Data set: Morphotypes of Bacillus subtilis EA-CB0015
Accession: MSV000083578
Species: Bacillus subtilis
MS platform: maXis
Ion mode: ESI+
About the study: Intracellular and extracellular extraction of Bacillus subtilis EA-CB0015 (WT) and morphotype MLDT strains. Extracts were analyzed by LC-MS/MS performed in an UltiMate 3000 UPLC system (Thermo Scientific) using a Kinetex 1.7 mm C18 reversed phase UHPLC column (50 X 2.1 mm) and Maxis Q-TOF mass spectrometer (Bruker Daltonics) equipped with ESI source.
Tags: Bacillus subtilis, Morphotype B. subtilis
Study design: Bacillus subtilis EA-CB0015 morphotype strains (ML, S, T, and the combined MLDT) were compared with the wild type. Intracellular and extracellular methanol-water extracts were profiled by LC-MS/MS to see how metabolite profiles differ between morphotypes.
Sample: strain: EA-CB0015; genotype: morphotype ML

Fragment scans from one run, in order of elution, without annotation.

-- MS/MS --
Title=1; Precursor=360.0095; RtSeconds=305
#m/z (Th),Abund
97.1051,12.9
106.0897,6.7
107.0479,7.8
120.0660,6.2
146.1164,7.6
212.2399,31.5
220.8993,6.3
245.8764,6.7
251.0372,7.0
256.2623,33.1
300.2884,100.0

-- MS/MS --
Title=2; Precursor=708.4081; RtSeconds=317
#m/z (Th),Abund
101.0752,8.4
102.0611,23.6
115.0905,52.1
169.1356,9.1
185.0852,5.6
187.1450,15.6
198.1257,42.8
201.1218,5.2
203.1044,7.4
209.0961,6.0
212.1007,5.4
223.2100,16.8
226.1184,100.0
227.1241,19.4
229.1184,5.3
231.0953,27.4
240.2322,26.0
241.2373,9.1
244.1281,6.9
268.1278,5.9
281.1640,7.0
309.1526,16.1
325.1811,6.6
327.1667,25.2
330.1663,10.5
342.2668,32.9
350.2053,6.9
351.2079,5.5
352.2486,16.1
370.2574,35.6
408.2181,5.3
440.2517,6.3
484.3344,13.2
558.2928,8.9
575.3126,10.8
686.3538,6.5

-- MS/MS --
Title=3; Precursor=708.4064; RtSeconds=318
#m/z (Th),Abund
102.0595,20.8
115.0888,54.1
116.0734,5.4
169.1368,15.1
185.0960,5.2
187.1452,18.5
198.1262,27.2
199.1272,5.4
201.1218,12.4
203.1041,5.8
226.1184,100.0
227.1204,21.8
230.1152,8.1
231.0997,31.6
240.2324,19.7
241.2333,9.4
283.1434,5.2
309.1524,9.8
327.1637,19.9
330.1630,6.4
342.2595,30.4
350.2003,6.2
352.2486,5.4
370.2591,29.8
371.2650,15.3
394.1617,5.2
523.7818,7.7
558.2974,9.8
559.2761,5.1
575.3187,8.2
590.2738,5.1
607.3124,8.9
622.0317,8.4
631.2983,5.5
647.4024,5.3
708.4070,8.5

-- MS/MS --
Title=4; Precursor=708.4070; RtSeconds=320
#m/z (Th),Abund
101.0745,6.0
102.0597,22.5
115.0903,46.7
169.1359,10.1
185.0942,7.2
187.1446,17.4
198.1251,21.2
201.1237,5.2
203.1032,5.5
209.0932,5.9
223.2059,8.6
226.1184,100.0
227.1221,8.6
229.1227,5.4
231.0960,18.9
240.2308,29.8
244.1287,7.7
258.2420,5.2
309.1548,12.2
310.1480,5.1
324.2544,4.8
327.1630,16.3
342.2626,26.5
343.2628,5.5
352.2464,7.2
370.2567,49.9
371.2592,10.4
461.2379,6.5
484.3401,9.0
523.7868,6.6
558.2926,16.1
575.3185,11.3
583.4020,5.6
607.3067,6.2
699.9125,5.7
708.4062,7.0

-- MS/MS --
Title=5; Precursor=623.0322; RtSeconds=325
#m/z (Th),Abund
125.9932,3.4
204.9737,4.6
245.9356,3.3
269.9384,4.6
287.9453,6.1
289.9429,9.2
290.9240,5.7
291.9372,4.7
292.9237,3.4
311.9440,3.6
329.9557,4.7
331.9527,13.0
333.9481,3.4
351.9572,9.1
352.9406,4.1
353.9553,6.1
373.9661,5.6
393.9688,25.5
395.9650,5.9
411.9794,3.9
413.9757,15.0
415.9696,13.8
416.9630,3.3
455.9861,22.9
457.9819,7.4
475.9924,25.8
477.9879,42.1
478.9859,5.6
540.0038,100.0
541.0078,13.7
558.0153,34.4
559.0159,3.6
623.0314,93.4

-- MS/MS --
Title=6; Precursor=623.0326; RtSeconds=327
#m/z (Th),Abund
125.9945,4.0
269.9375,3.8
287.9450,3.4
289.9438,5.8
290.9269,4.7
309.9522,4.2
311.9470,3.9
329.9565,4.5
331.9524,12.4
333.9509,4.2
351.9588,8.5
352.9402,3.1
353.9579,4.7
373.9635,4.9
393.9695,21.8
395.9666,4.8
413.9766,14.9
415.9732,14.2
416.9619,3.2
455.9875,19.8
457.9815,4.9
475.9930,20.9
477.9895,38.8
478.9899,5.0
540.0065,100.0
541.0095,10.9
558.0178,30.8
559.0191,3.3
623.0336,82.6

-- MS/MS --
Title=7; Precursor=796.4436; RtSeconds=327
#m/z (Th),Abund
110.0655,7.2
115.0920,21.4
157.0667,7.1
180.1044,6.6
185.0373,6.5
195.1107,9.4
198.1265,16.5
201.1180,12.8
204.1349,6.7
213.0892,14.5
223.1129,9.1
226.1189,100.0
227.1183,8.9
231.0477,6.7
231.0953,9.6
244.1349,10.5
254.2471,17.6
259.1212,16.4
283.1323,7.3
309.1503,28.0
310.1641,8.7
327.1649,26.3
330.1799,7.5
356.2820,7.6
384.2772,23.6
440.2408,7.4
487.0796,6.4
533.0818,6.7
576.3533,8.8
589.3637,6.4
713.9416,7.7
729.9246,7.4
761.4055,7.5
769.4369,10.5
779.4231,8.3
786.3916,8.4

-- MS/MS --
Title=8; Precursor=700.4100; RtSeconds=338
#m/z (Th),Abund
102.0589,20.6
115.0889,58.3
185.0979,7.8
187.1436,9.7
198.0997,7.8
198.1272,22.3
203.1085,9.1
226.1192,100.0
227.1265,8.5
231.0994,22.5
232.0985,9.7
299.1664,7.5
312.1506,6.6
326.2705,8.1
327.1676,19.6
328.1689,5.5
330.1646,7.1
350.2077,6.7
354.2648,35.1
440.2518,6.1
450.3354,5.6
461.2511,8.5
468.3391,6.3
469.3340,6.5
475.2245,5.7
507.2166,9.1
515.7722,6.1
524.3034,5.8
540.2692,5.1
549.3983,6.0
558.3101,10.7
577.3260,7.6
607.3143,6.3
608.2925,5.4
644.0137,23.5
645.0146,6.9

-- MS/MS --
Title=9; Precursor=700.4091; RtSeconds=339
#m/z (Th),Abund
102.0599,27.5
115.0897,54.4
116.0912,4.9
169.1378,5.4
185.0960,5.4
187.1442,14.0
197.1331,5.0
198.1250,33.8
199.1104,4.5
199.1316,5.1
201.1224,4.5
203.1042,9.4
226.1188,100.0
227.1222,14.5
229.1162,5.0
231.0984,24.2
244.1258,4.6
309.1550,16.8
326.2692,10.8
327.1653,19.5
330.1647,9.6
350.2048,7.2
354.2645,49.3
355.2681,8.0
461.2420,6.4
468.3406,12.0
514.7801,5.0
523.7794,9.3
558.2908,9.0
575.3181,16.9
576.3074,4.5
576.3387,4.4
607.3088,9.4
608.3023,5.2
644.0101,4.6
700.4045,5.5

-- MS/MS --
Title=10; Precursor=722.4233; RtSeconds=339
#m/z (Th),Abund
101.0768,7.5
102.0587,22.6
115.0917,56.9
169.1336,6.8
187.1442,18.3
198.1245,37.8
201.1245,8.4
202.1202,6.4
203.1000,12.2
226.1182,100.0
227.1232,12.0
231.0991,19.7
244.1296,10.3
268.2646,28.4
269.2677,8.2
282.1492,7.1
286.2782,7.0
309.1523,14.8
327.1665,18.1
328.1675,7.6
330.1629,8.4
370.2876,23.6
371.3031,12.3
380.2784,13.0
398.2876,44.9
399.2939,9.7
512.3672,9.0
515.2709,7.1
558.2925,16.1
575.3167,17.3
675.4341,6.7
713.8973,9.1
719.3712,14.5
719.8922,14.1
720.3932,11.7
722.4144,18.3

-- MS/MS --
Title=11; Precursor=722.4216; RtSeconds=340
#m/z (Th),Abund
101.0736,8.2
102.0592,36.2
115.0905,79.5
169.1315,7.5
187.1473,21.0
198.1262,21.3
202.1228,5.5
203.1018,7.6
209.0951,5.7
213.0879,9.3
226.1192,100.0
227.1188,16.3
231.0981,23.8
244.1242,5.1
268.2625,27.8
269.2650,8.4
309.1527,10.5
310.1447,8.8
327.1629,26.1
352.2876,6.9
370.2950,25.3
371.2924,5.7
380.2791,8.2
398.2895,37.2
399.2949,14.7
476.3459,5.4
512.3688,7.0
523.7805,5.9
524.2856,6.4
540.2880,5.1
558.2933,15.3
575.3137,10.1
607.3121,6.3
686.3515,6.0
719.3865,7.6
722.4207,12.9

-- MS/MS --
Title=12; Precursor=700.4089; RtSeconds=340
#m/z (Th),Abund
102.0575,24.6
115.0906,65.1
187.1460,11.9
198.1235,26.6
212.0997,5.2
213.0875,7.0
226.1196,100.0
227.1043,7.2
227.1251,8.1
229.1133,6.5
231.0681,8.5
231.1007,30.2
247.1169,5.2
283.1486,6.5
299.1738,6.0
309.1454,6.4
310.1385,7.2
326.2617,8.2
327.1656,10.8
330.1742,7.5
351.2002,6.3
354.2623,27.2
355.2691,11.4
423.2495,6.2
468.3525,6.3
524.2822,6.7
558.2755,9.0
558.3090,10.3
559.2943,5.8
575.3295,8.8
607.3165,7.2
608.3109,5.9
643.3597,6.0
644.0177,20.2
687.3481,6.0
694.3907,5.6

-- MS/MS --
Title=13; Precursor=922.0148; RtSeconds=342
#m/z (Th),Abund
141.0702,2.6
154.1649,2.5
178.0213,3.1
178.8795,2.5
267.0116,2.4
268.1639,2.2
335.9537,2.5
358.9887,2.5
371.1564,2.3
435.1204,3.0
598.0997,2.6
651.2808,2.8
677.9616,2.3
686.1677,2.8
789.9985,3.1
811.0328,2.5
814.6454,2.7
880.4614,2.5
903.9588,3.0
922.0156,100.0

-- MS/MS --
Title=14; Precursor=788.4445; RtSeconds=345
#m/z (Th),Abund
101.0745,10.2
102.0588,12.4
115.0898,26.5
116.0747,6.6
126.1307,7.0
132.1020,7.0
140.0774,6.9
166.0642,6.2
185.0910,7.3
198.1182,26.5
202.1166,7.3
209.0911,12.1
212.1129,6.5
213.0864,8.6
214.0902,6.6
223.1065,14.6
226.1180,100.0
227.1212,23.0
241.1223,9.5
259.1269,18.9
298.1692,7.1
309.1530,24.6
325.1945,6.5
327.1652,12.3
328.1697,15.2
368.2799,34.8
369.2781,11.4
370.2878,9.4
412.2566,7.5
477.1239,6.9
622.0513,7.3
627.4033,6.7
644.0096,9.6
657.9781,8.1
746.9081,7.3
772.3911,7.0

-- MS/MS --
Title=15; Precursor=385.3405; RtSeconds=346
#m/z (Th),Abund
95.0902,3.2
99.1201,4.7
109.1035,5.8
112.0833,3.4
121.0739,2.4
123.1201,5.4
129.1055,42.1
130.0603,2.2
130.0890,100.0
131.0925,3.3
147.1167,36.0
149.1249,2.4
189.0361,2.7
203.0259,2.9
213.0324,2.3
238.2553,2.9
239.1963,2.1
256.2645,2.8
263.9953,2.1
274.9282,3.6
275.0796,2.5
276.8320,2.5
277.0791,2.2
349.3126,2.3
385.3426,11.8

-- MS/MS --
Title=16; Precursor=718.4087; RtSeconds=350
#m/z (Th),Abund
102.0588,83.3
115.0476,5.5
115.0903,100.0
116.0904,5.7
181.0950,12.5
187.1441,7.5
198.1244,30.1
201.1257,5.8
213.0857,7.0
226.1189,77.1
227.1207,8.3
228.1229,6.8
231.0917,11.7
239.2404,5.9
244.1273,5.7
309.1533,11.5
310.1389,10.0
327.1658,10.1
328.1686,8.2
330.1667,9.5
340.2829,10.3
343.2020,7.1
367.3080,6.3
368.2779,50.0
369.2844,9.4
464.3453,5.8
482.3537,10.7
504.3414,29.1
526.2556,9.1
526.7792,6.5
534.7721,12.8
535.2709,8.1
535.7704,7.8
709.8875,6.5
710.3979,6.0
718.4093,45.8

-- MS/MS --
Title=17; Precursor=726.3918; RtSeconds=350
#m/z (Th),Abund
101.0734,5.5
102.0566,7.6
115.0887,15.9
169.1350,5.2
226.1207,8.3
242.9056,5.8
368.2857,5.3
406.6593,5.3
409.1463,5.1
419.2380,9.2
433.1868,5.2
442.7039,5.3
482.2147,10.1
485.6998,10.2
505.2352,5.1
507.2315,6.9
520.7384,9.5
529.2049,5.9
541.3018,5.2
542.7053,5.7
542.7524,8.8
547.2030,5.7
607.7859,5.8
622.0208,7.0
630.3214,5.8
638.8037,5.2
673.3589,5.4
681.3613,6.7
704.3821,12.2
704.8671,12.9
704.9129,8.6
705.3965,6.0
717.4285,7.4
717.8907,9.9
719.3920,5.9
726.3904,100.0

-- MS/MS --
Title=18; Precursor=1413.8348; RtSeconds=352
#m/z (Th),Abund
115.0905,72.0
169.1359,29.2
198.1274,24.0
226.1178,100.0
227.1216,18.3
229.1167,15.7
231.1078,15.2
243.1132,14.9
249.1566,14.7
282.1513,14.4
283.1417,17.0
309.1522,17.8
327.1642,49.3
350.2130,22.4
368.2778,21.0
396.2229,18.2
461.2411,24.3
482.3533,13.8
558.2889,43.3
559.2952,19.9
575.3274,19.4
590.2773,21.0
601.4254,15.6
704.3445,17.7
833.4064,14.4
869.4429,15.1
904.4919,15.1
905.4841,18.5
915.4615,20.0
930.4745,17.0
932.4663,35.0
933.4739,23.9
1046.5577,15.4
1068.6626,14.0
1386.8346,14.9
1413.8361,85.6

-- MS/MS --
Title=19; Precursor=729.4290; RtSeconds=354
#m/z (Th),Abund
102.0581,19.4
115.0894,37.2
140.0745,9.1
185.0910,5.4
187.1451,18.7
198.1243,18.4
201.1305,9.3
213.0884,7.5
226.1195,100.0
227.1226,18.3
231.0987,17.1
244.1315,9.9
265.2536,7.4
282.1500,6.5
282.2809,22.3
283.1366,7.6
283.2843,8.1
300.2903,5.5
309.1519,8.4
310.1499,7.9
325.1885,10.7
327.1638,22.8
330.1658,10.6
384.3058,28.9
412.3082,25.0
413.3058,11.9
493.2210,6.6
523.7836,10.7
527.3862,5.5
558.2899,12.1
575.3165,11.0
607.3073,11.5
622.0398,7.2
664.3740,6.1
715.4445,5.6
720.3994,8.5

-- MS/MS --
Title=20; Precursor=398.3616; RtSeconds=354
#m/z (Th),Abund
102.0945,4.5
107.0509,4.1
115.9662,4.9
116.0713,3.3
123.1225,6.5
131.9779,3.1
132.1009,3.3
133.1028,4.0
133.9701,11.2
135.0029,3.3
150.9589,3.0
151.1387,3.1
151.9841,10.4
156.9902,4.8
179.0403,3.2
205.0427,3.1
212.1859,3.0
229.9215,4.1
247.9323,8.6
280.1767,3.0
287.0572,3.6
289.9368,4.2
300.9948,3.6
311.1549,3.0
316.9777,4.1
318.8661,3.1
321.1411,3.1
336.2727,3.9
336.3219,74.0
337.3296,9.0
379.3308,3.3
380.3465,4.0
381.3470,3.6
386.1793,4.3
395.9576,4.4
398.3576,100.0

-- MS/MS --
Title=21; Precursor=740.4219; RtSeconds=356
#m/z (Th),Abund
102.0319,8.1
102.0605,77.6
115.0902,100.0
116.0916,10.8
135.1211,9.7
144.0669,6.9
187.1464,9.4
198.1263,28.8
208.1062,6.7
226.1182,75.1
227.1222,16.8
229.1150,7.9
244.1366,7.7
247.2419,6.6
252.1005,6.8
265.2395,7.2
282.2793,47.6
283.2768,6.2
325.1799,7.1
327.1665,27.4
384.3118,47.4
412.3062,47.4
413.3141,11.8
526.3952,6.7
526.7593,13.8
527.7633,9.2
530.3527,7.8
534.7755,11.1
535.7830,7.2
548.3688,28.2
549.3623,9.7
575.3203,7.2
590.2729,7.0
607.3219,7.5
726.9180,6.9
740.4196,46.2

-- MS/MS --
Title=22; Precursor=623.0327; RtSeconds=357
#m/z (Th),Abund
125.9954,3.4
267.9417,3.2
269.9375,3.5
287.9473,3.9
289.9442,6.6
290.9303,4.4
291.9373,5.4
311.9460,4.3
329.9583,5.0
331.9544,14.2
333.9488,3.9
351.9596,9.1
353.9557,5.2
373.9623,4.2
393.9698,24.5
395.9666,4.1
413.9758,16.4
415.9722,12.9
455.9871,17.8
457.9848,6.1
475.9931,20.6
477.9885,38.4
478.9858,3.4
540.0054,100.0
541.0059,12.3
558.0156,32.8
559.0277,4.2
623.0329,85.3

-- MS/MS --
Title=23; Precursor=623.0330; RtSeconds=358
#m/z (Th),Abund
269.9352,3.7
287.9471,4.9
289.9439,5.8
290.9248,4.5
291.9399,5.1
311.9477,4.0
329.9591,4.5
331.9546,11.2
333.9469,4.2
349.9665,3.4
351.9599,8.7
352.9449,4.3
353.9529,4.4
373.9643,5.1
393.9698,19.9
395.9654,4.5
413.9749,13.4
415.9721,15.8
455.9874,19.3
457.9819,6.5
475.9963,20.7
477.9895,39.1
478.9872,5.3
540.0063,100.0
541.0090,13.0
558.0175,30.1
559.0208,3.4
602.0244,3.3
623.0331,86.4

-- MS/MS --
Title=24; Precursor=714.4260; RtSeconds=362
#m/z (Th),Abund
102.0609,27.1
115.0901,39.1
169.1320,6.7
170.1375,7.1
171.1094,5.6
183.1145,5.6
187.1479,13.5
198.1232,30.4
199.1304,6.2
201.1212,12.5
203.1003,5.7
209.0937,5.2
213.0886,5.0
226.1190,100.0
227.1225,13.8
231.0977,26.7
244.1314,5.4
309.1510,5.1
310.1668,4.8
327.1586,17.2
328.1617,5.5
330.1647,15.6
354.2924,6.3
382.2922,25.9
383.2905,6.7
478.3598,5.4
496.3671,9.6
515.2722,5.7
524.2740,5.0
538.2005,5.2
558.3005,12.3
575.3280,17.5
576.3232,5.6
660.3376,6.4
662.3463,4.8
705.4020,5.3

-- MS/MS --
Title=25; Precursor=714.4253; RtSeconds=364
#m/z (Th),Abund
102.0599,27.6
115.0904,56.1
129.0722,5.2
169.1367,11.2
187.1421,9.4
198.1208,19.7
199.1066,7.9
203.1044,8.4
212.1088,10.1
226.1195,100.0
227.1229,12.6
231.1014,17.8
237.1258,4.8
239.1418,6.2
309.1562,11.4
325.1802,5.3
327.1707,12.7
328.1702,9.0
330.1685,11.8
352.3189,5.9
354.2973,11.8
382.2938,38.9
383.3011,15.4
394.2415,4.9
503.2620,5.6
523.7761,9.9
547.7708,5.3
575.3209,5.6
576.3051,6.9
590.2779,4.8
591.3689,5.0
623.1653,7.5
655.8807,5.1
686.3539,6.1
705.3905,5.3
714.4272,7.6

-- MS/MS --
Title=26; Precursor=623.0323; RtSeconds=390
#m/z (Th),Abund
125.9942,3.1
168.0037,3.0
245.9368,3.9
269.9375,4.4
274.9300,4.1
287.9463,3.9
289.9410,8.3
290.9294,3.9
291.9389,4.9
309.9503,3.2
311.9468,3.2
329.9588,4.5
331.9532,11.3
333.9507,3.5
349.9636,3.6
351.9598,9.3
352.9431,3.4
353.9557,5.3
371.9687,3.4
373.9629,5.0
391.9758,3.4
393.9701,24.7
395.9660,4.2
413.9750,17.5
415.9737,14.3
455.9877,21.9
457.9836,5.5
475.9918,22.8
477.9893,39.2
478.9826,4.7
540.0071,100.0
541.0095,13.8
558.0166,34.6
559.0198,3.9
623.0331,81.2

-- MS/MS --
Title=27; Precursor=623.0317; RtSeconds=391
#m/z (Th),Abund
125.9949,5.0
204.9750,6.6
269.9355,4.9
274.9316,3.6
287.9461,5.7
289.9413,10.0
290.9252,4.4
291.9399,3.4
311.9457,4.1
329.9576,4.3
331.9529,15.6
333.9484,3.4
349.9643,3.4
351.9588,9.5
353.9544,4.6
371.9668,3.3
373.9616,3.9
393.9686,24.3
395.9661,4.5
413.9749,16.2
415.9709,15.7
455.9870,22.3
457.9854,7.0
475.9932,22.4
477.9883,42.8
478.9874,5.8
540.0052,100.0
541.0085,13.6
558.0158,34.3
559.0202,3.4
623.0301,89.0

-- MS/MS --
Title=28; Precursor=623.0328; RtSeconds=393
#m/z (Th),Abund
125.9942,4.1
245.9394,3.4
269.9344,5.5
287.9465,4.1
289.9427,6.1
291.9375,4.7
309.9523,3.6
329.9572,3.7
331.9538,11.9
333.9504,3.8
349.9602,3.6
351.9607,11.0
352.9420,3.7
353.9535,4.7
373.9618,4.3
393.9696,22.4
395.9660,4.2
413.9760,13.4
415.9704,13.6
455.9860,21.7
457.9840,6.7
475.9919,24.2
477.9882,43.9
478.9903,6.6
540.0056,100.0
541.0081,12.0
558.0155,32.5
559.0222,3.7
623.0321,89.2

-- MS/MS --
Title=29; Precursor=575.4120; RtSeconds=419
#m/z (Th),Abund
125.0820,2.4
138.9102,2.0
206.9196,1.7
207.1073,1.8
219.1747,11.5
220.1813,3.0
251.1406,1.9
284.2670,1.8
291.0802,1.7
291.2318,1.9
300.1932,1.9
300.2893,11.4
305.2127,1.9
321.2019,1.7
333.0067,2.2
401.9412,1.8
429.0917,2.0
493.9945,1.9
531.2216,3.1
575.4136,100.0

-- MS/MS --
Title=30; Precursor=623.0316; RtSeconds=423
#m/z (Th),Abund
204.9736,3.8
247.9343,3.6
267.9389,4.5
269.9348,4.1
274.9319,4.7
287.9452,5.2
289.9413,9.2
290.9281,3.8
291.9361,4.2
311.9455,5.1
329.9556,5.0
331.9501,14.8
333.9480,4.5
349.9612,4.4
351.9591,9.5
352.9412,3.0
353.9561,4.7
354.9364,3.1
373.9602,5.2
391.9715,6.0
393.9689,23.1
395.9673,3.8
411.9840,3.0
413.9752,16.4
415.9697,14.1
455.9838,24.9
457.9805,8.6
475.9921,24.9
477.9878,43.0
478.9843,5.3
540.0051,100.0
541.0105,12.9
558.0135,32.9
559.0197,5.1
623.0306,83.1

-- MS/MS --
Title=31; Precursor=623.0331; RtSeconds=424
#m/z (Th),Abund
125.9944,4.5
204.9734,3.6
245.9368,4.6
269.9357,4.0
274.9340,3.8
287.9484,6.0
289.9414,10.1
290.9268,6.3
291.9411,3.7
311.9514,3.5
329.9549,5.4
331.9526,10.9
349.9664,3.8
351.9570,10.1
353.9568,5.3
373.9662,4.5
393.9700,23.6
395.9661,4.3
411.9790,3.2
413.9765,19.7
415.9703,18.0
416.9576,3.5
455.9866,24.8
457.9832,6.9
475.9909,25.6
477.9889,40.3
478.9872,4.6
540.0059,100.0
541.0105,12.2
558.0167,31.6
559.0145,3.2
623.0312,93.8

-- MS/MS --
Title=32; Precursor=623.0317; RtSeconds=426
#m/z (Th),Abund
125.9943,3.5
204.9745,3.6
248.9778,4.1
269.9380,4.4
274.9299,3.2
287.9466,6.8
289.9438,4.3
290.9254,4.2
291.9415,3.3
329.9610,3.4
331.9534,13.2
333.9490,3.6
351.9570,8.9
353.9546,5.7
393.9671,17.3
395.9668,4.3
413.9771,16.8
415.9720,14.5
455.9864,15.2
457.9826,5.4
475.9936,18.6
477.9883,41.2
478.9854,5.4
540.0047,100.0
541.0118,9.4
558.0157,30.9
559.0189,3.4
623.0325,95.5

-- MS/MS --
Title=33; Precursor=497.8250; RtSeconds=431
#m/z (Th),Abund
102.0597,15.2
130.0543,10.8
132.1058,10.7
156.1041,8.8
163.1527,7.3
170.1205,7.4
181.1603,40.6
182.1610,7.5
183.1152,16.2
185.1628,10.6
198.1870,12.5
199.1806,53.5
200.1640,7.9
200.1843,8.5
201.1243,62.5
213.1548,12.3
215.1041,12.1
227.1757,100.0
229.1177,33.1
245.1858,14.5
282.2020,15.9
283.1703,11.8
296.1970,10.9
300.2092,10.4
310.2010,41.5
311.2019,10.7
325.1709,7.3
328.1927,43.2
329.1923,8.0
329.2094,8.9
342.2031,38.4
395.2746,7.8
413.2811,9.3
423.2856,14.5
441.2728,34.5
442.2704,7.3

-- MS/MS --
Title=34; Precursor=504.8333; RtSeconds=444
#m/z (Th),Abund
102.0580,11.6
130.0502,14.9
170.1163,9.9
177.1647,13.0
183.1125,14.5
185.1693,12.4
195.1759,53.3
196.1855,10.1
199.1801,75.3
200.1748,11.1
201.1243,53.2
212.2026,13.4
213.1629,28.8
214.1577,11.7
227.1756,100.0
228.1807,12.1
229.1171,25.9
243.1321,11.9
245.1849,17.9
253.2164,9.2
296.1962,13.4
296.2210,17.0
314.2281,14.5
324.2139,35.7
326.2474,10.7
328.1871,38.6
342.1978,42.5
342.2252,36.8
343.1989,13.4
343.2938,16.6
360.2140,10.4
395.2624,16.7
413.2744,15.4
441.2663,27.1
455.2986,20.1
502.3631,9.5

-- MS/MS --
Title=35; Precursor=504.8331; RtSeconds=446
#m/z (Th),Abund
102.0594,26.3
121.1037,11.4
132.1048,16.6
177.1611,9.3
185.1660,19.4
195.1752,67.1
199.1808,85.1
200.1805,15.3
201.1234,93.2
212.1996,20.6
213.1584,15.5
215.1047,19.6
227.1744,100.0
228.1799,12.1
229.1191,42.6
243.1398,9.6
245.1856,25.3
281.2253,8.1
295.2369,8.3
296.2162,19.6
324.2168,31.5
325.1758,9.0
325.2235,8.7
326.2406,10.2
328.1867,34.3
329.1883,10.7
342.2175,35.8
343.2328,9.2
360.2145,9.6
395.2607,16.6
413.2769,9.9
427.3232,9.5
437.2886,10.3
441.2710,19.3
455.3037,13.5
459.2793,8.5

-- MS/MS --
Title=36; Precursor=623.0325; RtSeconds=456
#m/z (Th),Abund
269.9354,4.1
289.9442,5.4
309.9543,4.0
311.9488,3.6
329.9548,4.4
331.9520,14.5
333.9485,3.6
349.9611,4.8
351.9555,7.8
353.9547,3.6
373.9614,4.6
391.9720,3.6
393.9691,19.7
395.9647,4.7
413.9742,10.8
415.9713,14.8
455.9862,16.5
457.9811,7.3
475.9906,23.1
477.9878,33.3
478.9853,6.3
540.0054,100.0
541.0083,10.8
558.0150,33.2
559.0169,3.4
623.0308,93.8

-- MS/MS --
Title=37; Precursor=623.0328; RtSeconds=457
#m/z (Th),Abund
125.9944,3.9
204.9748,4.1
269.9399,4.4
287.9470,3.7
289.9421,6.2
290.9250,4.2
291.9386,5.8
311.9459,3.7
331.9523,12.9
351.9593,9.1
353.9537,6.2
373.9608,4.1
393.9692,22.2
395.9648,4.1
413.9741,15.8
415.9720,15.0
455.9876,21.4
457.9809,7.7
475.9920,23.8
477.9885,45.2
478.9861,4.3
540.0043,100.0
541.0071,15.0
558.0157,37.3
559.0165,4.4
623.0315,91.6

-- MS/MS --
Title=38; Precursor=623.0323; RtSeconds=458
#m/z (Th),Abund
269.9349,4.7
274.9305,4.3
287.9517,3.8
289.9425,6.8
291.9367,3.8
329.9586,3.9
331.9525,13.1
333.9521,5.1
349.9603,3.6
351.9590,10.8
352.9435,3.7
353.9532,4.4
393.9698,25.2
395.9638,4.8
413.9758,18.5
415.9695,17.4
455.9874,21.3
457.9868,7.2
475.9915,23.1
477.9891,40.9
478.9908,4.4
540.0042,100.0
541.0063,10.6
558.0151,35.1
559.0142,4.1
623.0317,99.2

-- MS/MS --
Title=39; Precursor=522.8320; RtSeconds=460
#m/z (Th),Abund
102.9521,14.1
121.0708,15.0
123.0250,15.7
123.0522,17.1
133.1037,100.0
148.0881,13.4
149.0967,80.8
150.1002,30.2
151.0234,15.7
156.1084,15.5
156.1393,31.9
166.0148,18.7
171.1000,13.9
175.9962,15.5
191.1820,12.7
199.1855,12.9
207.0767,48.0
209.0739,16.2
211.0893,20.1
211.1211,12.7
235.0877,17.8
251.9758,17.1
263.1945,14.1
282.0658,19.6
287.0483,13.2
291.1611,17.1
336.0956,14.8
349.1927,16.4
368.1753,14.6
369.3332,16.2
481.2590,23.8
495.8469,16.4
503.2529,23.3
520.2551,15.2
520.4103,19.9
521.2752,39.7

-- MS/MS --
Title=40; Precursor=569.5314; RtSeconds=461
#m/z (Th),Abund
97.0456,3.5
99.0681,7.5
117.0395,3.9
117.0726,5.1
121.0731,3.3
123.0933,3.1
131.0923,9.4
132.0938,2.8
135.0529,4.5
135.0856,3.6
147.0818,3.0
149.1009,2.8
153.0542,3.5
162.1364,2.9
163.1141,4.5
175.1472,3.0
236.2113,3.2
239.2443,3.9
264.1464,3.6
296.1208,3.8
299.2317,4.1
311.1422,5.6
311.2894,7.9
313.2885,6.1
315.2887,4.9
317.2481,13.7
318.2518,3.9
322.2773,2.8
325.1548,3.0
331.2771,5.3
331.3035,5.1
332.3166,3.3
503.7584,2.9
514.4762,3.1
551.4953,3.5
569.5298,100.0
